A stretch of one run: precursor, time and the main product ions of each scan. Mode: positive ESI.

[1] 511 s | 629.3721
peak_mz <- c(90.984, 174.158, 176.110, 270.982, 427.285, 440.206, 521.322, 582.400, 626.416, 629.369)
ab <- c(9, 8, 9, 9, 9, 8, 9, 9, 11, 100)

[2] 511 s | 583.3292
peak_mz <- c(109.070, 174.126, 231.217, 243.932, 283.257, 286.256, 307.236, 468.340, 581.347, 583.328)
ab <- c(10, 10, 12, 10, 9, 9, 9, 11, 14, 100)

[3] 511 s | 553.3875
peak_mz <- c(117.960, 142.053, 187.106, 216.927, 550.345, 550.626, 551.361, 551.407, 551.635, 553.384)
ab <- c(13, 13, 15, 12, 15, 21, 19, 18, 16, 100)

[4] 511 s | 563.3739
peak_mz <- c(278.690, 337.103, 363.083, 449.219, 450.223, 451.223, 523.426, 561.356, 561.408, 563.373)
ab <- c(18, 36, 18, 31, 24, 26, 22, 21, 39, 100)

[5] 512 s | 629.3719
peak_mz <- c(88.102, 117.090, 254.816, 339.147, 419.243, 627.319, 627.377, 627.417, 627.708, 629.369)
ab <- c(7, 11, 7, 7, 7, 7, 9, 7, 8, 100)

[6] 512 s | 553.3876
peak_mz <- c(119.082, 147.076, 185.129, 330.176, 525.758, 550.627, 551.408, 551.627, 551.660, 553.385)
ab <- c(21, 22, 29, 23, 25, 84, 29, 54, 22, 100)

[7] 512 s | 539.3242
peak_mz <- c(282.279, 283.288, 441.219, 442.217, 497.277, 498.284, 499.286, 537.338, 537.410, 537.446)
ab <- c(20, 9, 35, 21, 100, 57, 16, 15, 16, 11)

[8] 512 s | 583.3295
peak_mz <- c(129.985, 267.198, 441.213, 497.272, 498.285, 499.279, 539.322, 581.357, 581.371, 583.338)
ab <- c(30, 30, 38, 61, 100, 62, 40, 50, 42, 62)

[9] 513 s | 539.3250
peak_mz <- c(282.277, 385.149, 441.213, 442.215, 443.201, 497.276, 498.275, 537.317, 537.392, 539.326)
ab <- c(19, 5, 45, 7, 5, 100, 36, 5, 8, 13)

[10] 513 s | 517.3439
peak_mz <- c(251.045, 252.049, 307.108, 308.120, 363.170, 488.948, 514.403, 515.354, 515.426, 515.432)
ab <- c(95, 61, 84, 37, 100, 19, 28, 41, 25, 31)

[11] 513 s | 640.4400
peak_mz <- c(122.097, 124.086, 222.123, 251.049, 364.181, 480.727, 636.866, 637.378, 638.428, 640.445)
ab <- c(46, 9, 6, 8, 8, 6, 7, 9, 9, 100)

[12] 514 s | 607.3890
peak_mz <- c(66.976, 267.002, 327.074, 383.139, 439.203, 440.209, 495.265, 497.277, 551.331, 605.420)
ab <- c(36, 50, 100, 56, 93, 35, 67, 40, 46, 58)

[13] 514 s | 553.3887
peak_mz <- c(93.069, 129.986, 133.106, 149.127, 311.293, 353.304, 550.637, 551.353, 551.378, 553.391)
ab <- c(36, 56, 41, 34, 45, 44, 46, 39, 51, 100)

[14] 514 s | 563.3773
peak_mz <- c(282.275, 283.294, 329.199, 338.117, 403.256, 457.267, 523.400, 560.476, 561.390, 563.372)
ab <- c(18, 14, 14, 14, 14, 14, 13, 17, 68, 100)

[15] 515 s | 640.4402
peak_mz <- c(122.092, 133.087, 251.033, 373.233, 382.819, 580.058, 601.434, 633.405, 638.575, 640.443)
ab <- c(13, 7, 7, 7, 7, 9, 9, 8, 9, 100)

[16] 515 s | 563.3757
peak_mz <- c(200.137, 242.198, 261.066, 308.105, 395.188, 473.337, 521.395, 560.399, 561.396, 563.368)
ab <- c(11, 11, 10, 12, 10, 12, 16, 14, 18, 100)

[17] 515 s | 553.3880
peak_mz <- c(136.115, 211.208, 223.103, 269.245, 281.935, 425.272, 550.627, 551.365, 551.418, 551.629)
ab <- c(43, 42, 42, 42, 40, 46, 98, 100, 70, 42)

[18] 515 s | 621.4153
peak_mz <- c(226.958, 311.297, 431.827, 491.460, 580.581, 596.655, 619.377, 619.416, 619.907, 621.416)
ab <- c(11, 11, 10, 10, 13, 12, 21, 13, 18, 100)

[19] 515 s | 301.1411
peak_mz <- c(91.055, 180.079, 196.097, 210.139, 212.138, 212.228, 212.246, 217.153, 226.179, 299.211)
ab <- c(90, 53, 48, 61, 55, 95, 79, 53, 54, 100)

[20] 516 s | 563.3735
peak_mz <- c(161.130, 207.892, 227.204, 271.231, 293.126, 548.409, 560.369, 561.386, 561.514, 563.376)
ab <- c(13, 14, 15, 17, 14, 13, 17, 29, 14, 100)

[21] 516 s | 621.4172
peak_mz <- c(216.927, 240.960, 287.096, 344.302, 502.165, 579.617, 593.127, 615.411, 619.399, 621.415)
ab <- c(16, 13, 19, 13, 13, 13, 13, 15, 31, 100)

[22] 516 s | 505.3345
peak_mz <- c(110.059, 123.117, 149.076, 184.892, 365.872, 483.244, 485.325, 503.385, 503.435, 505.333)
ab <- c(19, 18, 18, 17, 17, 18, 19, 26, 18, 100)

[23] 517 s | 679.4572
peak_mz <- c(154.011, 171.098, 440.204, 471.287, 495.268, 670.474, 676.458, 677.451, 677.491, 679.461)
ab <- c(30, 38, 49, 34, 47, 32, 41, 68, 82, 100)

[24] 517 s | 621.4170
peak_mz <- c(89.039, 157.104, 158.056, 162.133, 185.140, 413.310, 581.476, 619.393, 619.432, 621.416)
ab <- c(12, 10, 10, 11, 13, 10, 12, 17, 10, 100)

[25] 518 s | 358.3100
peak_mz <- c(107.969, 186.091, 231.161, 246.190, 258.185, 260.205, 299.154, 342.279, 343.294, 358.312)
ab <- c(33, 34, 32, 47, 32, 34, 32, 44, 34, 100)

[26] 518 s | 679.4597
peak_mz <- c(86.037, 327.087, 383.146, 455.192, 551.337, 567.320, 653.722, 676.464, 677.448, 679.456)
ab <- c(15, 29, 20, 24, 16, 22, 15, 19, 57, 100)

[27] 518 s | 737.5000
peak_mz <- c(226.942, 228.186, 335.294, 540.852, 608.386, 716.758, 733.528, 735.493, 735.570, 737.499)
ab <- c(31, 19, 25, 26, 22, 21, 19, 26, 25, 100)

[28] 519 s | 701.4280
peak_mz <- c(122.096, 186.146, 390.257, 465.192, 505.341, 655.906, 662.463, 662.550, 699.476, 701.432)
ab <- c(14, 18, 16, 14, 15, 16, 14, 14, 24, 100)

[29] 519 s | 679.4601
peak_mz <- c(115.038, 440.200, 495.256, 511.257, 551.334, 567.326, 677.430, 677.456, 677.581, 679.465)
ab <- c(16, 19, 17, 29, 18, 17, 17, 24, 17, 100)

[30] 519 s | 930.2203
peak_mz <- c(223.076, 226.035, 287.016, 299.092, 342.037, 356.068, 357.062, 371.114, 874.552, 930.223)
ab <- c(50, 58, 46, 47, 45, 71, 81, 55, 44, 100)

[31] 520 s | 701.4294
peak_mz <- c(142.937, 158.959, 302.230, 352.179, 594.009, 664.945, 679.918, 699.466, 699.473, 701.429)
ab <- c(15, 23, 15, 15, 19, 16, 18, 26, 23, 100)

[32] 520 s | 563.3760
peak_mz <- c(46.954, 186.083, 276.230, 347.173, 348.023, 390.257, 407.376, 561.378, 561.479, 563.380)
ab <- c(11, 12, 11, 11, 10, 11, 11, 22, 18, 100)

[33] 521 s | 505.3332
peak_mz <- c(124.119, 139.075, 151.144, 156.090, 159.109, 299.241, 340.787, 466.305, 469.845, 505.332)
ab <- c(15, 14, 22, 15, 15, 13, 15, 15, 16, 100)

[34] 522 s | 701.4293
peak_mz <- c(158.967, 199.105, 274.137, 285.042, 537.931, 574.879, 677.678, 693.379, 698.115, 701.427)
ab <- c(9, 7, 8, 8, 8, 7, 9, 8, 8, 100)

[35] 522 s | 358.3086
peak_mz <- c(172.110, 192.105, 198.135, 209.163, 245.176, 314.243, 342.280, 343.284, 344.303, 358.311)
ab <- c(16, 15, 15, 18, 24, 15, 44, 32, 16, 100)

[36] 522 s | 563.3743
peak_mz <- c(108.085, 218.161, 289.170, 294.232, 403.333, 513.297, 560.354, 560.480, 561.383, 563.375)
ab <- c(10, 11, 11, 11, 11, 12, 14, 14, 28, 100)

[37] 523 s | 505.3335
peak_mz <- c(129.995, 148.150, 231.199, 253.138, 269.798, 378.311, 421.218, 463.306, 467.329, 505.336)
ab <- c(20, 21, 22, 20, 21, 20, 21, 21, 22, 100)

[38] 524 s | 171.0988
peak_mz <- c(140.046, 141.059, 154.068, 156.072, 157.089)
ab <- c(26, 20, 38, 25, 100)

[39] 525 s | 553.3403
peak_mz <- c(369.880, 385.144, 441.218, 497.277, 498.281, 499.277, 550.632, 551.354, 551.429, 551.618)
ab <- c(7, 8, 16, 100, 35, 10, 9, 10, 9, 9)

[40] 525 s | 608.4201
peak_mz <- c(266.995, 281.050, 355.067, 402.981, 418.989, 605.403, 606.385, 606.421, 606.498, 608.417)
ab <- c(10, 11, 9, 15, 10, 17, 9, 12, 12, 100)

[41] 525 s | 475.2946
peak_mz <- c(134.095, 152.061, 251.043, 252.054, 253.043, 307.107, 363.172, 364.171, 473.276, 473.355)
ab <- c(26, 27, 100, 44, 27, 72, 72, 34, 27, 46)

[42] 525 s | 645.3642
peak_mz <- c(199.088, 203.101, 359.168, 418.245, 473.116, 608.419, 641.898, 643.079, 643.432, 645.365)
ab <- c(30, 32, 31, 29, 30, 100, 32, 30, 28, 93)

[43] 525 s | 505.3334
peak_mz <- c(156.078, 184.893, 263.121, 319.219, 322.210, 375.243, 502.419, 503.357, 503.498, 505.334)
ab <- c(22, 19, 18, 18, 22, 18, 18, 23, 20, 100)

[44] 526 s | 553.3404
peak_mz <- c(122.092, 235.236, 298.349, 313.340, 357.187, 441.219, 497.279, 498.283, 509.371, 551.354)
ab <- c(39, 22, 22, 23, 22, 51, 100, 43, 27, 59)

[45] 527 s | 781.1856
peak_mz <- c(208.030, 223.063, 225.046, 281.044, 299.058, 355.065, 356.078, 357.070, 431.085, 781.188)
ab <- c(17, 26, 17, 19, 21, 19, 15, 17, 18, 100)

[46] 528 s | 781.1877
peak_mz <- c(199.116, 225.040, 268.005, 285.013, 355.068, 356.066, 357.062, 359.031, 474.296, 781.190)
ab <- c(9, 9, 11, 14, 11, 14, 10, 9, 10, 100)

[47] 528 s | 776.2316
peak_mz <- c(207.030, 223.065, 225.048, 266.999, 281.048, 282.048, 285.008, 299.062, 355.065, 356.069)
ab <- c(50, 66, 44, 44, 68, 33, 55, 54, 100, 50)

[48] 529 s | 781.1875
peak_mz <- c(209.039, 299.052, 300.063, 355.075, 356.069, 357.069, 358.065, 475.293, 779.518, 781.190)
ab <- c(19, 15, 16, 16, 18, 24, 17, 16, 17, 100)

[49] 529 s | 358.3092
peak_mz <- c(145.992, 180.086, 230.150, 231.151, 245.191, 326.238, 328.260, 342.276, 343.283, 358.310)
ab <- c(5, 5, 7, 7, 5, 6, 12, 62, 22, 100)

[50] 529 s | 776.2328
peak_mz <- c(207.032, 219.169, 223.064, 225.044, 267.001, 281.047, 299.065, 355.070, 356.069, 774.596)
ab <- c(48, 45, 57, 67, 71, 78, 71, 100, 72, 61)

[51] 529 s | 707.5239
peak_mz <- c(122.096, 123.098, 362.182, 418.246, 419.246, 474.311, 530.377, 531.384, 586.432, 614.711)
ab <- c(100, 13, 5, 18, 9, 20, 8, 6, 8, 5)

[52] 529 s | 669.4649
peak_mz <- c(129.985, 173.154, 349.176, 370.291, 468.311, 570.978, 609.418, 619.398, 667.418, 669.462)
ab <- c(5, 7, 5, 5, 5, 5, 5, 5, 5, 100)

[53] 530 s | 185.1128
peak_mz <- c(91.064, 103.048, 116.048, 142.065, 155.056, 156.051, 156.079, 157.079, 169.077, 182.095)
ab <- c(23, 25, 19, 24, 23, 19, 42, 26, 100, 19)

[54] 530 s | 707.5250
peak_mz <- c(122.096, 123.101, 362.189, 418.246, 474.310, 475.305, 530.373, 586.437, 608.408, 705.510)
ab <- c(100, 15, 10, 11, 30, 9, 20, 9, 6, 5)

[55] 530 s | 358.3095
peak_mz <- c(161.144, 182.143, 245.170, 258.182, 282.100, 289.099, 340.350, 342.276, 356.278, 358.304)
ab <- c(18, 16, 19, 31, 17, 17, 18, 71, 22, 100)

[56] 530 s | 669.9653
peak_mz <- c(101.064, 122.096, 177.115, 311.291, 315.249, 608.417, 639.023, 667.575, 667.771, 669.969)
ab <- c(15, 14, 14, 19, 12, 12, 15, 15, 14, 100)

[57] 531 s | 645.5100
peak_mz <- c(209.122, 331.820, 362.187, 417.001, 444.295, 503.348, 608.417, 609.420, 625.356, 642.445)
ab <- c(6, 6, 5, 6, 8, 5, 100, 13, 5, 7)

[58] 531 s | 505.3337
peak_mz <- c(112.014, 123.114, 184.886, 371.237, 424.165, 463.306, 465.316, 480.300, 503.314, 505.332)
ab <- c(21, 20, 20, 22, 20, 20, 26, 29, 31, 100)

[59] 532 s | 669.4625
peak_mz <- c(122.097, 158.958, 177.123, 189.139, 418.238, 488.315, 614.331, 619.888, 659.194, 669.463)
ab <- c(13, 16, 16, 13, 15, 16, 14, 14, 14, 100)

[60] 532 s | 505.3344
peak_mz <- c(115.836, 133.101, 171.062, 184.893, 330.154, 365.172, 366.737, 465.356, 503.302, 505.330)
ab <- c(19, 24, 20, 36, 22, 24, 21, 19, 21, 100)

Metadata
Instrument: maXis
Preparation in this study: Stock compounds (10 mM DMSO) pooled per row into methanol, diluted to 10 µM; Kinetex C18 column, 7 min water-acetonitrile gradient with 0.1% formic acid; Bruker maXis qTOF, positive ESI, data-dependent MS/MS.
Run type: standard
Extract: methanol
Dose: 10 µM
Title: NIH Pharmacologically Active Library
